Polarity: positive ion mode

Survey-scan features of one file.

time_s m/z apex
949 629.528 2.7e1
949 719.639 2.0e1
949 630.543 4.5e1
949 544.437 2.1e1
949 527.483 2.0e1
949 102.086 2.0e1
949 115.967 1.9e1
949 734.665 1.3e1
950 636.575 6.2e1
950 596.561 5.9e1
950 546.456 4.5e1
950 512.477 4.4e1
950 656.555 3.4e1
950 523.462 2.7e1
950 712.601 2.4e1
950 273.154 2.0e1
950 100.966 1.1e1
950 624.592 5.8e1
950 140.998 4.8e1
950 145.958 3.3e1
950 665.606 2.3e1
950 507.432 1.9e1
950 114.018 1.4e1
951 662.601 5.9e1
951 140.995 4.6e1
951 591.512 4.2e1
951 575.487 3.2e1
951 637.593 3.1e1
951 535.455 2.8e1
951 572.471 2.6e1
951 558.462 2.5e1
951 515.311 1.5e1
951 631.546 4.4e1
951 593.537 4.2e1
951 146.982 3.2e1
951 704.631 2.9e1
951 665.619 2.8e1
951 165.994 2.3e1
952 551.495 4.3e1
952 651.602 4.3e1
952 692.637 3.7e1
952 498.461 3.6e1
952 659.571 3.3e1
952 229.127 2.7e1
952 383.261 1.7e1
952 548.476 5.7e1
952 567.523 4.9e1
952 639.597 3.2e1
952 612.486 2.5e1
952 504.407 2.0e1
952 105.961 1.2e1
953 574.489 6.0e1
953 650.608 5.9e1
953 553.509 5.0e1
953 704.641 3.7e1
953 527.505 3.1e1
953 765.404 1.7e1
953 487.311 1.5e1
953 495.444 1.4e1
953 537.480 3.3e1
953 547.463 2.4e1
953 703.622 2.1e1
953 696.563 2.1e1
954 614.525 4.8e1
954 581.541 4.7e1
954 570.532 4.6e1
954 686.593 3.7e1
954 672.595 3.5e1
954 110.020 9.1e0
954 522.466 5.3e1
954 397.269 4.9e1
954 588.499 4.6e1
954 595.543 4.5e1
954 861.389 2.3e1
954 470.431 1.8e1
955 607.553 5.4e1
955 577.515 4.0e1
955 653.603 3.5e1
955 498.465 3.1e1
955 695.625 2.3e1
955 721.661 1.8e1
955 699.610 1.7e1
955 129.988 1.5e1
955 715.638 1.4e1
955 534.467 4.6e1
955 619.554 4.3e1
955 609.568 4.1e1
955 635.567 3.8e1
955 645.559 3.2e1
955 640.606 3.2e1
955 643.543 2.9e1
955 102.095 1.5e1
955 186.151 9.8e0
956 508.444 4.1e1
956 747.684 1.2e1
956 494.774 9.1e0
956 676.619 5.4e1
956 656.546 3.3e1
956 215.118 2.8e1
957 666.625 4.4e1
